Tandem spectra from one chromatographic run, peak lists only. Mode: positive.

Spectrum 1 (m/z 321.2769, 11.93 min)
| m/z | Intensity |
| :-: | :-: |
| 206.992 | 19 |
| 220.055 | 22 |
| 224.977 | 11 |
| 226.086 | 17 |
| 226.929 | 32 |
| 236.992 | 18 |
| 247.960 | 22 |
| 258.023 | 36 |
| 261.242 | 16 |
| 274.241 | 8 |
| 276.054 | 9 |
| 278.150 | 8 |
| 285.117 | 16 |
| 293.085 | 11 |
| 302.039 | 100 |
| 302.281 | 10 |
| 303.087 | 60 |
| 304.102 | 100 |

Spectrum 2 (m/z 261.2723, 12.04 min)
| m/z | Intensity |
| :-: | :-: |
| 215.991 | 7 |
| 233.099 | 100 |
| 243.143 | 2 |

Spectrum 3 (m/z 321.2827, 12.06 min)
| m/z | Intensity |
| :-: | :-: |
| 243.929 | 39 |
| 302.242 | 35 |
| 303.096 | 100 |
| 303.998 | 75 |

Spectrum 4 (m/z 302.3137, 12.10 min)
| m/z | Intensity |
| :-: | :-: |
| 266.273 | 31 |
| 282.020 | 38 |
| 284.242 | 41 |
| 285.030 | 100 |

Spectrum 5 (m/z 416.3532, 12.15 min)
| m/z | Intensity |
| :-: | :-: |
| 241.961 | 34 |
| 248.086 | 65 |
| 260.049 | 48 |
| 267.992 | 59 |
| 281.942 | 71 |
| 282.185 | 62 |
| 283.179 | 71 |
| 297.086 | 41 |
| 298.023 | 46 |
| 318.086 | 96 |
| 321.117 | 48 |
| 330.117 | 36 |
| 336.961 | 48 |
| 352.937 | 64 |
| 367.055 | 41 |
| 388.117 | 75 |
| 398.163 | 100 |
| 399.195 | 50 |

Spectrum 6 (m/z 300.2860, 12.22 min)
| m/z | Intensity |
| :-: | :-: |
| 207.054 | 3 |
| 241.116 | 1 |
| 253.906 | 2 |
| 254.097 | 2 |
| 257.085 | 3 |
| 271.897 | 1 |
| 282.085 | 100 |
| 282.238 | 19 |
| 283.097 | 22 |

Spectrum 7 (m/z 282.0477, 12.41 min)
| m/z | Intensity |
| :-: | :-: |
| 202.990 | 7 |
| 207.086 | 11 |
| 215.023 | 29 |
| 218.086 | 13 |
| 225.086 | 13 |
| 247.207 | 4 |
| 253.958 | 3 |
| 255.086 | 16 |
| 263.066 | 100 |
| 264.070 | 43 |

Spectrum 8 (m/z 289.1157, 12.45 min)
| m/z | Intensity |
| :-: | :-: |
| 202.929 | 48 |
| 214.117 | 69 |
| 228.055 | 12 |
| 230.052 | 11 |
| 241.989 | 23 |
| 243.986 | 5 |
| 252.991 | 34 |
| 257.898 | 24 |
| 259.113 | 7 |
| 260.053 | 27 |
| 270.038 | 97 |
| 271.067 | 100 |

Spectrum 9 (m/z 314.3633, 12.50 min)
| m/z | Intensity |
| :-: | :-: |
| 210.022 | 7 |
| 212.046 | 91 |
| 212.221 | 10 |
| 230.097 | 41 |
| 268.993 | 4 |
| 270.273 | 9 |
| 271.991 | 18 |
| 295.054 | 5 |
| 296.117 | 100 |
| 296.344 | 8 |
| 297.163 | 98 |
| 299.023 | 8 |

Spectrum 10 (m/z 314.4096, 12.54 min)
| m/z | Intensity |
| :-: | :-: |
| 212.071 | 20 |
| 212.959 | 2 |
| 230.140 | 33 |
| 231.062 | 33 |
| 252.117 | 7 |
| 268.985 | 7 |
| 270.085 | 6 |
| 296.191 | 100 |
| 297.177 | 14 |

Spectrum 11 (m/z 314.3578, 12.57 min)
| m/z | Intensity |
| :-: | :-: |
| 212.101 | 14 |
| 212.204 | 2 |
| 223.273 | 6 |
| 230.062 | 22 |
| 230.153 | 5 |
| 236.055 | 6 |
| 268.180 | 5 |
| 271.992 | 4 |
| 278.959 | 2 |
| 284.117 | 7 |
| 296.159 | 100 |
| 296.929 | 9 |
| 297.160 | 4 |

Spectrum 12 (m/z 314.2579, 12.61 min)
| m/z | Intensity |
| :-: | :-: |
| 212.000 | 6 |
| 229.055 | 9 |
| 230.023 | 12 |
| 240.086 | 8 |
| 256.085 | 4 |
| 281.148 | 7 |
| 284.235 | 14 |
| 285.239 | 3 |
| 295.150 | 7 |
| 296.130 | 100 |
| 296.999 | 7 |

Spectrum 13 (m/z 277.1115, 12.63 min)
| m/z | Intensity |
| :-: | :-: |
| 204.073 | 7 |
| 205.054 | 5 |
| 240.025 | 2 |
| 241.028 | 15 |
| 249.121 | 100 |
| 250.119 | 7 |
| 250.269 | 2 |
| 257.944 | 3 |
| 259.086 | 5 |
| 267.115 | 1 |

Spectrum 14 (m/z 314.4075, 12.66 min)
| m/z | Intensity |
| :-: | :-: |
| 212.112 | 50 |
| 213.085 | 5 |
| 230.165 | 25 |
| 296.173 | 100 |

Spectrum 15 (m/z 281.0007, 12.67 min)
| m/z | Intensity |
| :-: | :-: |
| 204.992 | 66 |
| 226.992 | 13 |
| 238.927 | 8 |
| 247.901 | 100 |
| 248.112 | 25 |
| 252.147 | 37 |
| 262.171 | 35 |
| 263.011 | 69 |
| 273.929 | 11 |

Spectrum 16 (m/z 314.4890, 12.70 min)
| m/z | Intensity |
| :-: | :-: |
| 211.053 | 2 |
| 212.115 | 36 |
| 230.025 | 61 |
| 240.052 | 2 |
| 241.024 | 26 |
| 244.116 | 7 |
| 252.022 | 5 |
| 254.023 | 15 |
| 255.024 | 31 |
| 256.131 | 16 |
| 268.990 | 4 |
| 271.991 | 4 |
| 284.149 | 5 |
| 287.024 | 8 |
| 296.128 | 100 |
| 297.211 | 18 |

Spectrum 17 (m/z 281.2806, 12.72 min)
| m/z | Intensity |
| :-: | :-: |
| 207.148 | 8 |
| 220.086 | 35 |
| 221.961 | 25 |
| 223.025 | 11 |
| 227.148 | 58 |
| 233.991 | 17 |
| 235.017 | 5 |
| 238.116 | 14 |
| 253.116 | 39 |
| 262.206 | 2 |
| 263.045 | 100 |

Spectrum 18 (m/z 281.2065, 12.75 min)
| m/z | Intensity |
| :-: | :-: |
| 226.992 | 50 |
| 262.054 | 100 |
| 263.146 | 27 |

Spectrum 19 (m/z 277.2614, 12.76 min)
| m/z | Intensity |
| :-: | :-: |
| 217.053 | 7 |
| 217.958 | 2 |
| 231.146 | 3 |
| 249.126 | 100 |
| 257.118 | 3 |
| 259.117 | 23 |
| 260.052 | 2 |
| 267.086 | 8 |

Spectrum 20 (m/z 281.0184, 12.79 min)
| m/z | Intensity |
| :-: | :-: |
| 234.116 | 7 |
| 237.961 | 38 |
| 262.161 | 100 |
| 263.149 | 6 |

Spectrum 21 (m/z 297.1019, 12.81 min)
| m/z | Intensity |
| :-: | :-: |
| 206.116 | 12 |
| 209.961 | 14 |
| 218.051 | 2 |
| 218.929 | 17 |
| 231.991 | 6 |
| 232.930 | 74 |
| 236.073 | 100 |
| 237.023 | 23 |
| 250.079 | 38 |
| 254.991 | 12 |
| 261.116 | 10 |
| 267.989 | 20 |
| 278.154 | 52 |
| 279.022 | 7 |
| 283.023 | 61 |
| 285.022 | 3 |
| 289.023 | 33 |

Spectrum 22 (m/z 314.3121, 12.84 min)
| m/z | Intensity |
| :-: | :-: |
| 201.929 | 6 |
| 212.080 | 23 |
| 230.093 | 28 |
| 230.960 | 1 |
| 272.055 | 5 |
| 273.304 | 4 |
| 279.087 | 3 |
| 284.128 | 100 |
| 285.116 | 4 |
| 295.181 | 4 |
| 296.146 | 37 |
| 297.099 | 11 |

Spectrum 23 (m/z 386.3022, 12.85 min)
| m/z | Intensity |
| :-: | :-: |
| 205.898 | 33 |
| 212.085 | 30 |
| 240.946 | 53 |
| 248.074 | 45 |
| 251.099 | 61 |
| 254.074 | 92 |
| 255.086 | 35 |
| 256.023 | 61 |
| 268.081 | 100 |
| 273.899 | 31 |
| 292.117 | 44 |
| 327.060 | 41 |
| 344.148 | 33 |
| 350.086 | 86 |
| 354.090 | 50 |
| 367.277 | 73 |
| 368.078 | 74 |
| 369.189 | 68 |

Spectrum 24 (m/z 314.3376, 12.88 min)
| m/z | Intensity |
| :-: | :-: |
| 212.106 | 33 |
| 212.264 | 14 |
| 230.046 | 28 |
| 230.136 | 3 |
| 231.052 | 2 |
| 253.021 | 1 |
| 254.992 | 4 |
| 284.151 | 100 |
| 285.142 | 5 |
| 296.124 | 96 |
| 297.058 | 7 |
| 297.223 | 4 |

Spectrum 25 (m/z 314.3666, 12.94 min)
| m/z | Intensity |
| :-: | :-: |
| 212.036 | 59 |
| 212.245 | 15 |
| 230.114 | 9 |
| 231.070 | 6 |
| 255.053 | 2 |
| 264.055 | 4 |
| 278.233 | 10 |
| 284.179 | 7 |
| 296.160 | 100 |
| 296.342 | 6 |
| 297.117 | 11 |

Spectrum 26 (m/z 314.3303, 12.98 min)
| m/z | Intensity |
| :-: | :-: |
| 212.106 | 5 |
| 230.083 | 15 |
| 230.234 | 6 |
| 251.148 | 4 |
| 256.117 | 3 |
| 279.085 | 4 |
| 284.211 | 3 |
| 296.151 | 100 |
| 296.367 | 5 |
| 297.248 | 4 |

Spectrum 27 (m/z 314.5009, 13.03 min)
| m/z | Intensity |
| :-: | :-: |
| 201.054 | 3 |
| 212.000 | 25 |
| 212.929 | 2 |
| 230.090 | 19 |
| 231.211 | 11 |
| 255.066 | 21 |
| 256.173 | 1 |
| 257.051 | 2 |
| 261.148 | 11 |
| 269.055 | 12 |
| 270.148 | 3 |
| 284.132 | 9 |
| 291.086 | 5 |
| 296.200 | 100 |

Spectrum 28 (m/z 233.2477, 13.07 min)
| m/z | Intensity |
| :-: | :-: |
| 233.135 | 100 |

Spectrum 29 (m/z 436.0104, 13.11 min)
| m/z | Intensity |
| :-: | :-: |
| 201.143 | 34 |
| 211.046 | 51 |
| 212.000 | 34 |
| 224.979 | 84 |
| 226.086 | 27 |
| 255.117 | 32 |
| 261.178 | 50 |
| 270.053 | 30 |
| 290.055 | 29 |
| 317.181 | 36 |
| 320.179 | 34 |
| 329.023 | 29 |
| 332.992 | 45 |
| 397.242 | 30 |
| 401.086 | 28 |
| 417.246 | 50 |
| 418.242 | 100 |
| 419.187 | 55 |

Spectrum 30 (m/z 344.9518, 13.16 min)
| m/z | Intensity |
| :-: | :-: |
| 201.836 | 35 |
| 210.930 | 4 |
| 213.899 | 49 |
| 216.001 | 7 |
| 217.110 | 2 |
| 230.065 | 34 |
| 239.989 | 5 |
| 256.025 | 37 |
| 284.142 | 85 |
| 286.179 | 45 |
| 287.928 | 9 |
| 300.961 | 21 |
| 304.211 | 38 |
| 307.960 | 16 |
| 311.991 | 17 |
| 326.174 | 100 |
| 327.063 | 72 |
| 328.085 | 17 |

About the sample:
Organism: Salinispora
Mass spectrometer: amaZon X
Preparation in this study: Crude extracts of Salinispora cultures analysed by LC-MS/MS in positive mode on an amaZon X ion-trap instrument.
Material: crude extract of culture
Method: positive mode, amaZon X ion trap
Title: Salinispora species from Brazil
Accession: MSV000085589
